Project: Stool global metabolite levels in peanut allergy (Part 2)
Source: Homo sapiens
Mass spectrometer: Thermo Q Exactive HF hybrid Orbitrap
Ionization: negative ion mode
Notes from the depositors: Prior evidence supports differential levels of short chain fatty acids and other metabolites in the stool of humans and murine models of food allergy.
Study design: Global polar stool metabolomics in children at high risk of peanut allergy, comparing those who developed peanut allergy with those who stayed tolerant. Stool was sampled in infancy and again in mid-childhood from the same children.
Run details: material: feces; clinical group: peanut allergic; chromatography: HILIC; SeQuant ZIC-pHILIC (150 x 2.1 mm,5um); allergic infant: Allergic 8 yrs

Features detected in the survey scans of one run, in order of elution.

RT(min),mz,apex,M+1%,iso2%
10.17,217.0295,7.2e4,-,-
10.17,288.1088,6.6e4,-,-
10.17,289.0696,3.6e4,-,-
10.17,170.8329,3.5e4,-,-
10.20,197.0815,1.1e5,-,-
10.20,132.8671,9.7e4,-,-
10.20,246.0980,8.4e4,-,-
10.20,275.0884,5.5e4,-,-
10.20,259.0934,5.5e4,-,-
10.20,134.8642,5.2e4,-,-
10.20,324.0854,5.2e4,-,-
10.20,271.0460,5.1e4,-,-
10.20,89.0078,4.1e4,-,-
10.20,377.0856,3.5e4,-,-
10.23,197.8076,1.9e5,-,-
10.23,134.8940,1.2e5,-,-
10.23,235.0457,1.1e5,-,-
10.23,361.0907,7.0e4,-,-
10.23,157.0137,3.5e4,-,-
10.23,330.1783,3.4e4,-,-
10.23,331.0803,3.3e4,-,-
10.25,195.8104,1.5e5,-,-
10.25,199.8046,9.5e4,-,-
10.25,96.9860,7.7e4,-,-
10.25,214.0717,6.1e4,-,-
10.25,98.0362,5.6e4,-,-
10.25,242.0668,5.5e4,-,-
10.25,226.0354,4.5e4,-,-
10.25,216.0329,3.8e4,-,-
10.27,96.9519,7.0e4,-,-
10.27,122.0240,4.0e4,-,-
10.27,94.9964,3.5e4,-,-
10.27,300.0726,3.3e4,-,-
10.29,163.0395,6.7e4,19,-
10.29,327.1297,6.0e4,-,-
10.29,128.0346,5.2e4,-,-
10.29,153.0915,4.2e4,-,-
10.29,92.0205,4.1e4,-,-
10.29,363.1064,3.7e4,-,-
10.29,166.0616,3.6e4,-,-
10.29,212.0560,3.5e4,-,-
10.29,149.0602,3.5e4,-,-
10.31,201.1240,1.2e5,-,-
10.31,247.0821,1.1e5,-,-
10.31,317.0642,6.3e4,-,-
10.31,196.0611,3.9e4,-,-
10.34,283.1035,6.2e4,-,-
10.34,137.0238,5.9e4,-,-
10.34,234.0617,5.0e4,-,-
10.34,123.0441,4.3e4,-,-
10.34,167.0345,4.2e4,-,-
10.36,74.9926,1.3e5,-,-
10.36,278.0879,4.0e4,-,-
10.36,98.0237,3.3e4,-,-
10.38,245.1142,1.4e5,11,-
10.38,232.0823,7.7e4,-,-
10.38,217.0479,5.8e4,-,-
10.38,466.1564,4.0e4,-,-
10.38,270.0984,3.8e4,-,-
10.38,343.1033,3.5e4,-,-
10.40,121.0286,1.2e5,-,-
10.40,123.9013,9.8e4,-,-
10.40,123.0444,4.6e4,-,-
10.40,260.0774,4.5e4,-,-
10.40,89.0081,4.3e4,-,-
10.40,94.9626,3.8e4,-,-
10.40,193.0501,3.6e4,-,-
10.40,132.8672,3.3e4,-,-
10.42,146.0452,7.5e4,-,-
10.42,88.0394,7.0e4,-,-
10.42,90.0268,5.1e4,-,-
10.42,187.1082,4.8e4,-,-
10.42,261.1454,4.6e4,-,-
10.42,122.0238,3.4e4,-,-
10.42,93.0003,3.3e4,-,-
10.44,205.0826,7.7e4,-,-
10.44,111.0191,7.2e4,-,-
10.46,190.0174,6.1e4,-,-
10.46,209.0451,5.7e4,-,-
10.46,125.8995,3.5e4,-,-
10.46,175.0720,3.5e4,-,-
10.49,196.0247,1.5e5,8,-
10.49,91.0389,6.5e4,-,-
10.49,143.0343,6.0e4,-,-
10.49,97.0282,4.5e4,-,-
10.49,204.0331,4.0e4,-,-
10.49,197.0449,3.6e4,-,-
10.49,285.1087,3.5e4,-,-
10.51,131.0343,1.1e5,-,-
10.51,195.0658,6.8e4,-,-
10.51,97.0285,5.6e4,-,-
10.51,244.0671,3.9e4,-,-
10.53,237.0436,8.3e4,-,-
10.53,175.0243,7.2e4,-,-
10.55,151.0759,3.8e4,-,-
10.57,318.1304,9.9e4,-,-
10.57,102.0551,8.1e4,-,-
10.57,128.0345,7.3e4,-,-
10.57,166.9567,4.0e4,-,-
10.57,79.0283,3.3e4,-,-
10.60,340.1511,1.9e5,-,-
10.60,187.0608,1.8e5,7,-
10.60,154.0269,1.3e5,-,-
10.60,272.0623,6.4e4,-,-
10.60,114.0552,4.4e4,-,-
10.60,122.0240,3.5e4,-,-
10.62,209.0663,8.7e4,-,-
10.62,239.0770,5.7e4,-,-
10.62,337.0775,4.3e4,-,-
10.64,203.1033,1.5e5,9,-
10.64,195.0505,5.3e4,-,-
10.64,226.0828,4.8e4,-,-
10.64,277.0564,4.3e4,-,-
10.66,224.0925,4.9e4,-,-
10.66,96.9764,4.1e4,-,-
10.71,95.9791,6.9e4,-,-
10.71,262.0932,5.1e4,-,-
10.71,157.0500,3.7e4,-,-
10.71,103.9978,3.7e4,-,-
10.73,201.0400,2.0e5,7,-
10.73,339.0930,1.2e5,12,-
10.73,268.0825,5.0e4,-,-
10.73,272.0777,4.0e4,-,-
10.75,213.0765,1.5e5,9,-
10.75,220.0824,1.3e5,-,-
10.75,281.0877,1.2e5,-,-
10.75,386.0938,1.2e5,16,-
10.75,222.0978,7.5e4,-,-
10.75,228.0486,6.2e4,-,-
10.75,129.0550,5.0e4,-,-
10.75,319.0670,3.8e4,-,-
10.75,160.0609,3.5e4,-,-
10.75,155.0093,3.4e4,-,-
10.75,144.0968,3.3e4,-,-
10.77,74.9926,1.4e5,-,-
10.77,113.0233,1.0e5,-,-
10.77,327.1196,7.7e4,18,-
10.77,90.0266,5.4e4,-,-
10.77,89.0386,4.7e4,-,-
10.77,153.0185,4.2e4,-,-
10.77,230.0126,4.0e4,-,-
10.77,163.0555,3.5e4,-,-
10.77,206.0665,3.4e4,-,-
10.79,353.1464,7.3e4,-,-
10.79,248.1137,4.9e4,-,-
10.79,343.0603,4.7e4,-,-
10.81,275.1249,1.5e5,-,-
10.81,299.0341,4.1e4,-,-
10.83,115.0756,9.3e4,-,-
10.83,233.0301,9.0e4,-,-
10.83,123.9013,8.2e4,-,-
10.83,164.0471,5.6e4,-,-
10.83,324.1299,5.3e4,-,-
10.83,114.0551,3.4e4,-,-
10.83,234.0985,3.3e4,-,-
10.85,284.1053,1.3e5,-,-
10.85,285.1133,1.3e5,21,-
10.85,250.0930,8.0e4,-,-
10.85,205.0713,7.0e4,-,-
10.85,231.0983,5.8e4,-,-
10.85,142.0521,4.4e4,-,-
10.85,124.0396,3.8e4,-,-
10.85,244.1665,3.6e4,-,-
10.85,373.1615,3.5e4,-,-
10.88,200.0560,2.1e5,7,-
10.88,113.0235,1.0e5,-,-
10.88,129.0549,7.1e4,-,-
10.88,76.9688,5.0e4,-,-
10.88,217.0713,4.6e4,-,-
10.88,284.1248,4.2e4,-,-
10.88,151.0395,3.3e4,-,-
10.90,298.1140,4.2e4,-,-
10.90,98.0237,3.8e4,-,-
10.90,128.5264,3.6e4,-,-
10.92,153.0187,1.2e5,-,-
10.92,196.0610,6.6e4,-,-
10.92,126.5290,4.9e4,-,-
10.94,231.0872,4.3e4,-,-
10.94,119.0342,4.2e4,-,-
10.97,99.0442,1.1e5,-,-
10.97,143.0343,9.5e4,-,-
10.97,147.0291,4.1e4,-,-
10.99,99.0440,9.9e4,-,-
10.99,281.1252,6.6e4,-,-
10.99,90.0266,6.0e4,-,-
10.99,224.0560,5.9e4,-,-
10.99,92.0205,5.0e4,-,-
10.99,280.1036,4.4e4,-,-
10.99,227.0227,4.1e4,-,-
10.99,130.0501,4.0e4,-,-
11.01,303.1195,2.0e5,12,-
11.01,261.0615,8.1e4,-,-
11.01,89.0382,4.7e4,-,-
11.01,130.0504,4.1e4,-,-
11.01,187.0355,4.0e4,-,-
11.01,468.1718,3.9e4,-,-
11.01,98.0239,3.8e4,-,-
11.01,103.9979,3.4e4,-,-
11.04,94.9958,3.3e4,-,-
11.08,187.0243,1.9e5,-,-
